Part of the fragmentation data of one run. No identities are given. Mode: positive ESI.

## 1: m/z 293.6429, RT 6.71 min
256.0020 999
274.0137 457
237.9938 350
214.9418 235
196.9287 214
232.9487 165
270.9656 154
252.9562 142
184.0746 140
104.1087 117
254.0121 86
188.9229 83
240.9552 77
253.9577 64
206.9345 61
95.0877 57
212.9428 57
164.9822 55
244.9522 46
158.0276 44
86.0970 43
210.9733 41
124.9944 41
238.9598 41
241.1027 35
268.9437 35
239.0056 35
235.9938 32
179.9238 31
272.0157 30
213.9546 29
241.9499 29
149.0230 28
180.9321 28
273.0038 28
256.9168 28

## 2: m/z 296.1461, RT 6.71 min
256.0024 999
237.9927 569
214.9387 437
274.0143 325
184.0733 309
252.9553 277
104.1081 238
270.9639 196
196.9318 189
232.9500 124
240.9566 110
226.9427 90
190.9614 89
257.0025 87
254.0106 82
188.9196 79
178.9186 72
208.9271 69
238.9938 62
167.0248 62
164.9830 59
192.9596 59
206.9217 59
146.9749 55
194.9350 47
240.1057 46
244.9555 44
212.9469 44
181.0238 43
149.0120 42
206.9482 42
109.1025 41
215.9411 40
239.9981 40
95.0856 39
162.9530 37

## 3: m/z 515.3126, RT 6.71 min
459.2477 999
104.1068 301
515.3130 166
478.3281 110
313.2729 73
485.7693 67
146.9807 59
460.2496 55
339.2875 39
479.3276 31
184.0732 25
415.2157 25
86.0984 24
479.3598 24
475.2151 23
476.7752 23
496.3353 21

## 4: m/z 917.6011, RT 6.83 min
480.3070 999
438.2974 587
482.3592 543
339.2870 491
462.2945 286
481.3193 163
340.2906 137
463.2963 136
483.3597 116
419.2495 101
440.3199 98
216.0618 79
439.3007 72
419.2833 56
420.2870 47
284.2977 44
796.8116 44
556.2090 39
779.8063 39
438.3689 38
266.2818 38
823.6947 35
184.0708 34
701.8779 33
728.0850 32
368.2115 32
504.4251 32
463.5438 31
464.2921 31
883.3498 31
482.2606 30
641.2663 30
660.5200 30
914.5161 30
717.0618 30
686.1155 30

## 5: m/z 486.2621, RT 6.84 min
104.1064 999
483.3630 994
184.0730 339
105.1100 302
185.0748 242
316.3029 217
436.1910 176
484.3714 176
362.9337 174
284.2905 167
437.2048 113
470.3040 105
418.1808 98
474.1854 95
438.3050 87
231.9641 87
355.1946 82
364.2574 82
337.1789 80
106.1123 79
125.0042 76
267.2969 74
341.2882 73
282.9999 73
271.9775 72
87.0988 71
381.9491 71
473.1714 71
317.2985 70
332.1338 68
213.9618 66
266.2843 66
417.1548 66
267.0971 65
269.9777 65
350.1397 65

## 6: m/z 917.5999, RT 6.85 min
482.3578 999
480.3089 592
438.2949 366
339.2870 261
483.3652 217
481.3032 118
104.1080 112
439.3026 106
462.3025 105
340.2957 74
284.2956 52
482.2542 50
463.3008 42
440.2978 41
216.0651 37
484.3644 36
492.2116 34
419.2533 33
184.0732 28
669.3303 28
267.2864 28
194.0002 25
897.2092 25
548.7112 24
728.3754 24
504.3353 24
727.9553 23
223.2386 22
523.3472 22
142.0215 22
395.2354 22
870.4752 22
176.9756 21
700.2986 21
545.3308 21
789.9724 21

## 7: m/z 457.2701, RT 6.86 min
417.2354 999
176.9930 279
451.2094 156
195.0005 104
433.2084 84
266.2835 80
337.2738 79
284.2899 78
382.9920 54
364.9794 52
285.2943 46
142.0845 43
190.9646 42
228.9809 41
288.9406 41
308.9442 41
398.1382 41
290.9346 40
337.0655 40
435.2117 36
368.6576 36
207.2104 35
433.9616 35
447.2276 35
120.9654 35
417.3025 35
261.9817 34
433.2933 34
368.9592 33
425.2814 33
218.0121 32
415.1838 32
418.2407 32
154.9435 32
267.1179 31
389.2280 31

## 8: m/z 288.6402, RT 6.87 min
256.0034 999
184.0747 620
188.9260 619
252.9532 619
214.9407 557
226.9387 508
170.9128 409
237.9928 400
196.9301 394
274.0160 369
270.9675 343
104.1064 328
244.9535 280
124.9987 245
206.9335 235
240.1053 182
230.9494 172
213.9557 166
232.9500 165
212.9421 156
240.9529 148
208.9300 137
181.0267 136
195.9484 132
162.9459 130
222.9456 117
245.9566 108
228.9701 107
253.9989 106
235.9968 102
238.9974 102
109.1022 99
164.9839 99
211.9373 95
169.9249 89
275.0213 88

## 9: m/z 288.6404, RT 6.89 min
256.0030 999
184.0712 942
196.9296 567
214.9391 559
237.9910 549
252.9554 492
274.0150 459
188.9302 364
270.9634 353
240.0940 327
208.9266 318
104.1083 292
206.9299 196
170.9165 172
192.9574 163
124.9974 158
178.9187 148
226.9390 123
216.9725 122
213.9540 116
86.0967 112
146.9723 111
232.9510 111
240.0068 111
164.9829 102
228.9753 97
182.0269 95
244.9547 94
257.0063 91
238.9969 90
190.9166 87
212.9451 87
172.9547 83
101.0022 82
198.9775 78
167.0190 78

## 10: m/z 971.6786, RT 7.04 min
508.3741 999
509.3792 289
104.1077 152
506.3633 137
510.3564 128
760.8395 68
954.7083 62
917.0624 60
242.1929 57
253.2332 55
336.2215 55
763.0541 54
713.7089 51
969.1946 50
337.0990 49
511.3828 49
817.2527 49
510.2865 47
751.0386 47
505.3398 47
621.2535 47
508.0063 46
885.7798 46
192.0070 45
933.0927 45
657.0078 43
931.1844 43
489.2344 42
559.2933 42
940.4816 42
325.1547 42
622.0278 42
818.7289 41
929.0796 41
663.4770 41
539.0284 40

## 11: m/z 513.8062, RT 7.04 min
184.0746 999
104.1066 681
511.3563 277
185.0740 125
510.3755 121
494.3501 110
105.1073 106
430.2117 97
364.2375 84
292.2928 76
97.1001 73
328.2888 69
493.3456 61
472.4967 59
260.1106 57
116.9865 56
239.9668 56
106.1130 54
434.0050 53
282.1596 52
350.0504 51
394.0831 49
389.9874 49
289.0366 46
135.1168 46
444.1917 46
442.1533 45
478.2347 45
505.1470 45
272.0703 45
379.1401 45
373.2191 44
425.1580 42
231.9683 41
189.0282 40
446.3044 40

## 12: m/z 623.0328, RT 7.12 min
623.0322 999
539.9998 955
477.9873 495
475.9906 346
455.9844 307
558.0145 294
393.9725 246
541.0157 195
247.9322 191
508.5979 160
413.9781 157
345.1210 156
456.9891 153
540.0657 152
295.1666 148
373.9659 148
246.2164 142
479.1465 138
484.0746 138
154.9821 137
184.0777 135
332.9322 135
602.2958 134
288.9911 133
235.1271 130
378.8802 130
431.9750 128
269.1223 126
456.0569 124
474.9016 123
491.5789 123
289.9479 120
250.9150 119
498.8054 119
414.9821 118
154.0357 113

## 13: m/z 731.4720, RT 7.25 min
184.0729 999
382.2690 121
268.2260 88
728.4598 60
185.0761 54
495.3601 42
87.0582 38
450.3394 38
383.2731 28
496.3600 28
467.3521 25
200.1322 21
237.1281 21
172.0750 21
468.3699 21

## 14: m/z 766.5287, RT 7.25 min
184.0726 999
186.0822 148
133.0861 148
291.2305 145
627.5307 109
713.4319 98
165.0887 94
175.0161 92
472.7440 89
211.1287 82
335.2581 81
202.0392 78
372.4206 78
279.9699 76
286.3221 75
587.9805 75
472.3197 74
493.3496 71
527.3846 69
604.2023 69
383.1476 67
393.3156 67
640.8248 67
221.1308 62
394.2931 62
511.2215 61
292.2303 58
671.9741 56
651.2521 55
247.2030 55
748.4352 55
667.8581 52
721.9667 52
761.1650 52
478.3600 52
522.6891 52

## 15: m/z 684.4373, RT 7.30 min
684.4310 999
682.4122 148
478.3286 135
664.2555 112
608.3796 103
496.2628 103
509.1292 97
461.2799 93
588.1011 93
651.8625 90
292.2284 86
233.1599 83
241.0457 76
213.9563 75
514.7164 73
591.6464 72
389.0101 71
394.9880 70
513.7440 70
197.1063 69
532.1999 68
320.1523 67
479.3371 67
654.1709 66
104.1042 65
516.7021 64
609.0959 63
607.3284 62
461.7347 61
552.3223 61
295.8372 59
327.1357 57
495.2181 57
619.7338 57
628.1270 57
602.7032 56

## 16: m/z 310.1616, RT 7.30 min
188.9242 999
213.9569 556
170.9151 477
195.9448 290
206.9343 219
180.9123 156
187.9395 152
244.9503 138
231.9691 114
184.0757 109
205.9117 106
214.9554 101
226.9463 94
190.9278 94
208.9274 92
269.9829 89
215.9373 87
232.9743 85
261.1750 81
156.9804 80
95.0845 79
152.9977 78
170.0929 78
190.9631 72
154.9444 69
152.9049 69
214.9356 68
157.1033 67
286.1331 62
136.9324 60
162.8995 59
171.0098 59
224.9385 59
146.9710 56
196.9438 56
169.9315 56

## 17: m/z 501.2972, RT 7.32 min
461.2625 999
341.3031 189
477.2249 94
443.2531 89
462.2682 60
361.2830 43
246.9869 30
195.0072 23
478.2373 22
444.2649 20

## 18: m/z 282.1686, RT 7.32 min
190.9652 999
172.9505 659
136.9310 551
228.9781 492
213.0013 396
174.9856 395
210.9665 360
192.9551 325
200.0157 318
150.0260 291
120.9599 251
194.9885 219
246.9845 211
118.9219 200
154.9404 190
182.0047 173
149.0228 165
231.0124 156
214.0050 133
130.0515 119
215.0070 116
138.9622 99
197.0081 98
156.9772 97
204.0818 94
239.0356 93
198.9888 91
238.0368 88
168.9174 84
238.8701 84
174.9423 81
160.9901 77
164.1517 75
226.0387 74
245.9508 73
81.0723 72

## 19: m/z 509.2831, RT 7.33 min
341.3038 999
269.9811 558
367.3182 488
339.2903 477
213.9561 310
342.3087 302
362.9295 253
324.9155 211
306.9028 164
380.9418 127
368.3202 101
349.9430 88
251.9783 80
331.9398 77
482.3261 77
155.0087 75
463.2653 73
506.3098 67
267.9890 63
231.9674 60
336.9654 59
310.3175 52
313.2801 51
340.2883 51
463.2118 49
462.2060 47
98.9833 46
350.9485 45
464.3075 45
360.9433 42
365.3053 40
507.3293 39
335.9525 38
256.9789 37
270.9823 37
215.9608 36

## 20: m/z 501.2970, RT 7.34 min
461.2627 999
443.2500 164
341.3049 120
462.2643 102
495.2359 58
381.2943 48
145.9951 43
477.2240 33
342.3088 32
195.0057 30
361.2738 23

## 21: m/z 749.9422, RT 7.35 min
482.3211 999
341.3052 608
483.3226 306
464.3103 237
342.3084 206
465.3213 158
184.0713 141
484.3306 134
537.2487 125
536.2394 124
616.2126 117
746.5592 117
524.3665 104
658.2466 102
659.2389 88
535.2337 80
640.2296 80
485.3221 76
421.2733 75
450.2579 75
705.1036 73
343.2991 72
389.3132 67
549.2572 67
367.1788 67
390.3168 61
614.7838 61
666.9276 61
517.2695 60
319.2238 59
581.6696 59
477.2234 58
198.0496 57
466.3208 57
557.2975 55
729.3962 54

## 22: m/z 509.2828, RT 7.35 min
339.2883 999
341.3038 822
367.3208 757
269.9813 404
213.9552 338
368.3248 253
342.3110 245
362.9315 229
324.9193 180
507.3275 153
155.0129 149
184.0711 146
340.2915 138
349.9456 90
104.1064 83
463.2619 73
226.9392 64
149.1364 60
232.9721 59
331.9356 58
216.0629 56
365.3083 54
306.9062 52
271.9814 51
211.9619 51
506.3207 49
318.9505 48
463.2023 48
380.9600 47
173.0197 46
231.9698 46
369.3199 45
305.9091 44
340.9528 44
493.2010 44
481.2265 42

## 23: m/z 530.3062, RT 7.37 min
524.3705 999
506.3558 922
341.3064 777
184.0720 495
104.1089 467
525.3674 401
213.9555 392
269.9805 325
342.3125 233
527.3752 231
339.2883 201
507.3638 198
251.9750 190
186.0762 160
493.2050 143
271.9792 136
176.9919 116
480.2106 112
343.3065 111
526.3699 104
269.0393 102
428.8494 92
360.0666 92
373.6584 90
505.1566 90
507.7297 87
509.3774 86
231.0223 83
244.9513 83
307.1443 80
505.7231 80
181.0240 79
195.9454 79
88.0411 78
419.2558 77
265.2500 74

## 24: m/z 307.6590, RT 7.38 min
256.0023 999
274.0115 424
214.9384 385
252.9554 302
237.9938 277
213.9567 182
184.0755 179
244.9567 178
270.9681 162
188.9280 128
226.9394 125
269.9786 125
232.9520 121
164.9834 112
240.9544 102
231.9679 97
235.9937 91
212.9451 90
176.0309 86
170.9144 75
196.9288 59
146.9741 57
104.1048 54
240.1046 54
206.9376 52
227.9393 51
81.0734 49
194.9412 48
208.9290 47
224.9429 46
268.9662 45
257.0025 42
167.0715 38
238.9904 37
296.0599 35
221.9932 33

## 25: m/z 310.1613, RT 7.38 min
256.0020 999
184.0721 288
237.9922 255
213.9552 254
214.9408 241
274.0129 240
226.9406 219
270.9664 177
252.9545 162
232.9514 124
196.9308 121
257.0078 102
188.9243 98
86.0971 95
254.0085 93
244.9528 76
238.9953 65
206.9376 63
240.9563 60
130.9998 56
234.9467 56
269.9831 55
228.9733 54
124.9984 51
104.1083 45
240.0990 45
164.9855 43
215.9601 43
245.9579 41
170.9125 36
81.0706 34
275.0125 34
216.9747 33
282.0125 33
258.0068 31
167.0200 30

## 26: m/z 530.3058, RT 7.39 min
524.3713 999
269.9823 939
104.1085 720
184.0745 717
213.9544 615
527.3804 553
341.3065 536
506.3580 423
185.0745 312
525.3719 292
342.3047 276
509.3750 215
507.3628 184
339.2950 151
390.3067 134
408.9982 133
528.3810 133
502.7886 130
441.3222 122
291.2297 118
404.1075 114
185.1035 112
340.3565 112
193.0846 111
310.8888 107
339.1527 106
231.9788 105
343.3127 105
133.0838 103
390.9841 103
451.4921 103
241.1000 102
299.2621 100
499.7817 100
194.0026 100
374.9927 99

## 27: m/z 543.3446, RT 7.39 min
487.2775 999
104.1067 327
543.3398 168
291.2314 78
507.3569 75
488.2784 73
529.3747 70
506.3523 66
491.1786 54
513.7999 53
146.9803 52
514.3016 48
341.3224 47
247.2023 44
105.1081 43
209.1192 42
403.2319 39
165.0925 32
177.1119 31
524.3668 29
133.0843 29
525.3781 27
373.1953 26
212.0653 25
506.2890 25
359.2042 24
141.1090 20

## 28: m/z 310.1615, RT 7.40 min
256.0017 999
214.9394 345
274.0121 334
270.9655 267
252.9557 251
237.9928 212
184.0736 166
213.9558 154
257.0060 128
188.9226 124
226.9409 108
232.9503 106
104.1075 104
196.9295 101
240.0978 83
272.0187 81
170.9114 75
244.9504 72
240.9533 61
269.9785 54
95.0844 52
149.0152 44
164.9835 44
195.9428 43
81.0761 41
228.9789 41
162.9488 36
131.0007 36
131.9733 36
212.9512 35
124.9997 35
206.9392 34
227.9546 34
240.0204 33
282.0253 33
250.9609 30

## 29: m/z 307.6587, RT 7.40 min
256.0029 999
237.9918 594
214.9373 250
270.9673 240
274.0143 225
252.9566 206
226.9389 200
213.9549 184
109.1019 127
240.9544 122
184.0750 119
254.0102 118
244.9480 115
195.9436 114
255.0080 110
171.0150 107
206.9375 96
196.9305 94
208.9292 93
188.9218 90
257.0038 82
95.0855 73
282.0158 72
256.0367 69
232.9489 68
300.0203 65
211.9391 62
238.9933 55
269.0253 55
157.0265 55
155.0230 55
157.9750 51
228.9457 51
170.9118 51
244.0140 50
121.0169 47

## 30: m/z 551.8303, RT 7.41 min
184.0749 999
506.3609 950
104.1074 258
524.3655 213
507.3689 144
525.3753 138
522.2598 136
540.2787 131
185.0769 127
341.3004 118
133.9675 108
523.2658 91
400.6878 90
518.7543 77
551.8346 63
463.1826 61
256.0037 60
151.9800 55
300.9807 55
508.3716 55
351.1529 53
550.2545 52
480.2352 50
383.1875 49
489.2821 49
239.0417 48
493.2293 45
527.0083 45
539.2763 45
186.0776 43
367.1431 43
486.3975 43
257.0560 43
302.0049 42
490.4335 42
495.2350 42

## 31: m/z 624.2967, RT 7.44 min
622.0300 999
540.0088 101
578.2935 83
558.0165 79
393.9666 53
522.2588 45
477.9841 44
104.1081 43
455.9913 42
540.2674 41
519.2113 39
341.3063 35
283.0146 34
86.0955 33
450.4109 32
622.1243 32
184.0860 31
401.4617 31
280.1342 29
491.1888 28
503.3640 28
463.1881 28
567.4503 28
226.9425 27
517.3083 27
201.0891 27
517.1552 27
203.0503 26
354.1813 26
538.2968 26
415.9842 26
489.6504 26
529.7470 26
204.9478 25
476.0036 25
327.1438 24

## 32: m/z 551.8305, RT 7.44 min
184.0724 999
104.1073 158
133.9676 153
125.0002 135
86.0979 120
506.3539 111
522.2578 111
320.9194 101
540.2838 97
341.2962 89
322.9568 87
228.9790 81
478.3274 81
359.9175 78
312.0177 75
475.2097 74
194.9485 66
220.0422 66
385.9648 66
268.9841 66
195.9487 65
226.9416 64
474.0443 61
127.0363 59
180.1150 59
202.9622 59
181.0221 58
378.0103 58
170.0903 57
184.1623 57
353.9754 57
262.9130 57
436.8136 57
240.9799 56
183.0635 55
295.1485 54

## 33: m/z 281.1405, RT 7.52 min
188.9239 999
213.9549 550
190.9618 463
226.9400 391
170.9141 376
244.9491 348
206.9357 269
204.9401 205
211.9423 198
209.9272 194
228.9564 188
180.9099 176
154.9465 168
245.9570 145
149.0227 136
172.9557 130
224.9406 123
136.9332 110
193.9296 107
173.9277 101
214.9366 101
210.9651 97
269.9846 95
208.9265 87
182.9123 86
229.9514 85
128.9628 84
227.9362 84
152.9040 80
169.9871 80
195.9571 80
164.9870 77
115.9674 76
248.9038 73
134.8945 72
190.9331 72

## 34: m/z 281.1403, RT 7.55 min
188.9247 999
226.9384 504
170.9139 418
244.9478 200
206.9320 176
214.9379 165
190.9632 160
211.9404 136
213.9561 133
172.9517 119
205.9376 117
152.8996 107
208.9293 99
195.9441 96
242.9354 95
228.9561 91
149.0200 91
134.8886 84
136.9313 83
193.9334 81
154.9459 80
196.9541 76
95.0853 75
224.9261 75
175.9151 68
210.9575 66
174.9837 62
186.9269 61
171.9203 60
195.0429 60
209.9454 60
237.9717 60
131.1042 55
200.9865 55
155.0942 55
168.9246 54

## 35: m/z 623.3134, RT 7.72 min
623.3195 999
341.3044 778
540.0105 760
283.0213 328
265.0063 317
381.2938 296
461.2535 266
176.9938 194
333.1928 186
455.9835 175
478.0322 175
173.1334 172
357.0488 167
558.0228 165
443.2476 161
477.9919 161
342.3083 159
481.7274 159
411.9908 157
440.2973 157
519.9994 156
552.4881 156
444.3891 153
320.3396 150
475.9964 148
476.7083 145
497.2841 145
435.1278 140
541.0023 138
137.0571 135
290.9523 134
311.9977 134
426.1120 134
445.2601 134
621.4578 134
354.1766 130

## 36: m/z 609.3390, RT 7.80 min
609.3368 999
607.3339 103
393.2947 56
283.1086 55
358.3573 54
109.1035 49
453.3766 49
484.0594 48
244.9973 46
501.1907 46
526.1490 46
186.1158 43
544.3738 43
100.9652 41
322.2679 40
183.0543 38
373.0631 37
331.9000 36
399.1039 36
297.1618 36
295.1942 33
290.1743 33
181.0887 32
339.2191 32
145.9675 31
357.8501 31
395.1949 31
498.9403 30
519.7719 30
569.0529 30
388.3266 29
451.9473 29
521.3955 29
284.9983 29
464.3027 29
442.1157 28

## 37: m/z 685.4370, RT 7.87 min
685.4388 999
211.1230 115
236.9820 95
228.0552 93
477.5430 87
455.2094 86
395.1609 85
597.9495 85
363.0801 80
296.1411 79
619.0273 79
431.8703 73
565.0828 73
633.1526 73
642.2682 69
130.9660 68
672.1923 68
149.0683 65
373.0234 64
483.3525 64
665.4827 64
504.7277 63
680.8052 63
303.3158 61
184.0747 57
502.3283 57
627.7979 56
499.3228 55
571.4413 54
666.8995 54
264.2683 53
339.2843 53
407.0791 53
282.1526 52
585.8337 52
538.7867 52

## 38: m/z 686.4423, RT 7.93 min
686.4332 999
184.0709 622
684.4348 330
447.0577 301
408.1591 299
504.3502 233
472.7395 231
505.5794 224
538.1913 222
488.6848 213
494.2669 213
535.1119 211
384.0270 209
346.0238 202
318.0229 194
590.0938 191
120.0815 189
301.2735 189
630.6108 185
139.0391 183
270.9259 183
672.2190 178
586.1701 174
608.2435 172
263.0826 165
515.2631 165
250.8905 161
305.1291 161
298.0108 156
303.0897 156
436.1848 156
201.9295 154
431.0852 154
506.5321 154
551.1442 152
529.3147 150

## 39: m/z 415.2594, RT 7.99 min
184.0742 999
347.1956 638
331.2170 618
256.0077 522
339.2077 514
365.1988 456
163.0156 450
329.1682 450
327.1625 439
240.0976 401
124.9979 349
415.2642 341
147.1179 335
313.2047 332
245.0834 318
215.9400 312
258.1437 309
378.2175 294
267.1252 263
182.0269 260
237.9949 257
300.2318 257
241.9684 254
361.2074 251
345.2036 248
149.1383 243
392.8960 243
360.1564 237
316.1414 234
155.1074 231
351.2685 231
350.1531 228
390.7382 222
289.8831 219
241.1030 217
386.7651 217

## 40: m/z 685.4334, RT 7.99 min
685.4321 999
505.4006 101
123.0419 82
599.3187 82
583.8176 80
197.0708 79
422.1761 71
606.0737 71
369.1906 70
419.4423 68
650.9460 68
184.0761 66
528.8267 66
533.6844 66
542.6544 66
474.1914 57
444.7591 56
412.9066 54
439.2047 54
532.4243 54
250.2206 54
459.0035 53
313.9090 52
138.0592 51
339.1616 51
401.2299 51
610.4133 50
622.0160 50
162.9965 48
333.3137 47
553.0948 47
449.3074 47
576.1290 47
308.8047 46
338.1304 46
553.3304 45

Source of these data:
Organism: Homo sapiens
Acquired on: maXis
Study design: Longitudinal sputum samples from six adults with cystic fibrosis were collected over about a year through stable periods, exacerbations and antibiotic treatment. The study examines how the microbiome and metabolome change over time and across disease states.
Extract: ethyl acetate and methanol
Clinical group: cystic fibrosis
Method: Bruker maXis Impact II, C18 reversed-phase LC-MS/MS
Material: sputum
Project: Longitudinal CF Sputum Samples
Tags: Cystic Fibrosis
